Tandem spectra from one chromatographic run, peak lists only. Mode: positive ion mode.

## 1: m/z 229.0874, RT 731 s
**intense, over 33%** 229.0888
**moderate, 8 to 33%** 147.0407, 150.0090, 186.0690, 187.0419, 193.1640, 201.0947, 211.0737, 213.0536
**faint, up to 8%** 93.9038, 128.0588, 132.0501, 134.8425, 137.0923, 149.0806, 163.9227, 169.0683, 169.9774, 171.0880, 182.8973, 186.9817, 188.9765, 189.0524, 195.0011, 202.9680, 212.0826, 214.0635, 215.0715

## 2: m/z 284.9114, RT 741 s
**intense, over 33%** 261.8969, 279.9052
**moderate, 8 to 33%** 80.9469, 100.9638, 107.0691, 115.9655, 118.9673, 133.9853, 148.9366, 176.9866, 196.9659, 197.9730, 215.8878, 220.8352, 220.8756, 221.8677, 222.8632, 228.8957, 231.9063, 234.9022, 235.8911, 236.8913, 238.8797, 239.8653, 243.8871, 244.0833, 251.9118, 253.9116, 256.8965, 258.8859, 259.8996, 262.8863, 263.8889, 280.9074, 281.9071, 283.1704

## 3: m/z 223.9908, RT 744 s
**intense, over 33%** 184.9874, 200.9758
**moderate, 8 to 33%** 82.9427, 117.9827, 156.9825, 161.9729, 177.9631, 179.9786, 182.9603, 184.8892, 201.9776
**faint, up to 8%** 90.9734, 93.0683, 101.0680, 113.0553, 121.0978, 124.0919, 126.9957, 139.0854, 139.9852, 140.0517, 140.9983, 143.9586, 158.9714, 164.0828, 167.0874, 170.1542, 180.1497, 181.0098, 181.9530, 182.0999, 200.9396, 201.9315, 210.1531, 213.0462, 223.9892

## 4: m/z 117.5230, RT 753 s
**intense, over 33%** 76.9326

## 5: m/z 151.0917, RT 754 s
**intense, over 33%** 109.0742, 122.0833, 151.0905
**moderate, 8 to 33%** 95.0591, 95.8763, 110.0684, 125.0678, 125.0848

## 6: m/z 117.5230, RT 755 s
**intense, over 33%** 76.9303

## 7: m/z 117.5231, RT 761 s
**intense, over 33%** 90.0545, 104.0172, 114.9587

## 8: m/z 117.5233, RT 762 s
**intense, over 33%** 74.9374, 92.9479, 104.9384

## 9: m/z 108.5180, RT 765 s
**intense, over 33%** 92.0806, 97.0133

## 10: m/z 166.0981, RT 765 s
**intense, over 33%** 125.0823, 166.1006
**moderate, 8 to 33%** 124.0852, 137.0714, 147.0639, 148.0768, 151.0978
**faint, up to 8%** 123.0840

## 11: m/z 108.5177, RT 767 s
**intense, over 33%** 97.0088

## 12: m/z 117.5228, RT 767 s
**intense, over 33%** 94.9430
**moderate, 8 to 33%** 90.0533

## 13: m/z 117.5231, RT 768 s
**intense, over 33%** 75.0554, 94.9273

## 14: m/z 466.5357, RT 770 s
**intense, over 33%** 466.5356
**faint, up to 8%** 85.0985, 130.0780, 158.9802, 162.9061, 169.0834, 182.8731, 183.0128, 184.8872, 243.2494, 243.2850, 247.8822, 252.8896, 262.1259, 270.3118, 288.8273, 296.8674, 296.9777, 298.7945, 299.9265, 303.8376, 317.9497, 340.1439, 343.9395, 350.8033, 352.8326, 354.1233, 355.8597, 380.2137, 396.9969, 403.8509, 431.3876, 440.4386, 460.1817, 463.0824, 464.5417

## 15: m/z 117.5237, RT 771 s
**intense, over 33%** 101.0424, 115.9607

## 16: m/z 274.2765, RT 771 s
**intense, over 33%** 274.2772
**moderate, 8 to 33%** 107.9632, 189.1174, 208.9173, 212.1975, 219.0906, 229.0878, 234.1478, 251.8538, 256.1505, 257.2717
**faint, up to 8%** 203.0858

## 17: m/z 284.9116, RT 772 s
**intense, over 33%** 261.8960, 279.9061, 283.2860
**moderate, 8 to 33%** 116.9693, 160.1018, 186.0893, 201.1092, 210.8792, 226.9025, 228.8959, 233.8972, 243.1291, 243.8906, 245.8798, 251.9113, 253.8846, 253.9133, 258.8873, 259.9013, 261.8235, 262.8489, 262.8977, 263.8875, 280.9005, 281.8956, 283.1500
**faint, up to 8%** 85.1018, 107.0844, 128.9617, 162.0849, 194.8716, 229.8950, 241.8816, 252.9161, 257.9015, 282.9003

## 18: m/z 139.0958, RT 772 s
**intense, over 33%** 95.0596, 111.0930, 116.9704, 121.0371, 121.0866, 134.9864

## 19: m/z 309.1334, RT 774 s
**intense, over 33%** 309.1350
**moderate, 8 to 33%** 80.9465, 116.9743, 144.0958, 163.0880, 181.0550, 181.1904, 184.0938, 209.0884, 225.1616, 268.3053, 286.8855, 288.1044, 307.1857
**faint, up to 8%** 109.0060, 266.1320

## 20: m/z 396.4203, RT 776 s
**intense, over 33%** 396.4191
**moderate, 8 to 33%** 158.9657
**faint, up to 8%** 85.1001, 109.1027, 157.0156, 159.0572, 184.8898, 188.9035, 193.1387, 201.2070, 217.1224, 221.0963, 222.9074, 228.8884, 236.0082, 253.8953, 256.2563, 257.2681, 272.8621, 282.8157, 284.8214, 311.9253, 320.1139, 321.3466, 323.7892, 326.7992, 333.8266, 350.3402, 352.8430, 358.9327, 377.2906, 394.4135

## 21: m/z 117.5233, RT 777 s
**intense, over 33%** 75.0604, 76.9362

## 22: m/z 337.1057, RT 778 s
**intense, over 33%** 337.1081
**moderate, 8 to 33%** 104.0766, 181.1000, 208.9095, 212.8558, 220.8661, 228.8794, 254.8286, 268.9615, 335.2244
**faint, up to 8%** 97.1007, 190.9068, 200.8633, 212.1003, 249.1441, 312.1797

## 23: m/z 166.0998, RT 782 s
**intense, over 33%** 166.0968
**moderate, 8 to 33%** 83.0612, 84.9600, 108.0662, 124.0844, 125.0845, 133.9760, 148.1121, 150.1022
**faint, up to 8%** 85.0691, 109.0772, 120.0776, 121.1331, 133.9563, 137.9676, 139.0869, 149.0191, 149.0737

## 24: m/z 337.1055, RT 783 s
**intense, over 33%** 337.1033
**moderate, 8 to 33%** 81.0693, 134.0388, 140.9759, 164.9903, 167.9175, 265.0580, 271.1244, 275.9062, 294.1432, 308.9009, 312.9665, 316.9279, 321.3086, 335.2255, 335.2563
**faint, up to 8%** 97.1092, 316.2278

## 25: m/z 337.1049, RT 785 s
**intense, over 33%** 337.1056
**moderate, 8 to 33%** 83.0854, 94.0787, 119.9604, 151.0856, 171.1206, 208.1017, 335.3128
**faint, up to 8%** 170.0025, 189.0099, 212.9401, 300.8141, 319.2983

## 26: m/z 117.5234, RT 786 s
**intense, over 33%** 98.9529, 112.9521, 115.9663

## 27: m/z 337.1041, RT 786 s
**intense, over 33%** 337.1060
**moderate, 8 to 33%** 108.0827, 190.9019, 198.1028, 249.0816, 293.1721, 294.1711
**faint, up to 8%** 120.8699, 133.9663, 150.1361, 271.8778, 288.8647, 307.1816, 312.3244, 319.3020

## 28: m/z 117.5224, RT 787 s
**intense, over 33%** 115.9646

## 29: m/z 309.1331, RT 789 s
**intense, over 33%** 309.1318
**moderate, 8 to 33%** 80.9475, 82.9463, 90.9778, 140.9059, 158.9550, 162.9075, 178.0993, 195.9922, 196.1055, 225.1621, 260.9961, 291.2653, 307.1957
**faint, up to 8%** 221.1251, 239.1788, 262.8585, 269.9031

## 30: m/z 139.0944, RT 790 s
**intense, over 33%** 116.9715
**moderate, 8 to 33%** 82.9401, 96.0790, 98.0531, 99.0929, 100.0764, 122.0217, 128.9624, 137.1613

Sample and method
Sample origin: Citrus sinensis
Instrument: maXis 4G
Preparation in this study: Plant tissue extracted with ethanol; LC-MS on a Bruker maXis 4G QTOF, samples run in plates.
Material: Budwood
Genotype: rootstock: Swingle
Hlb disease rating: 1
Strain: Hamlin
Study: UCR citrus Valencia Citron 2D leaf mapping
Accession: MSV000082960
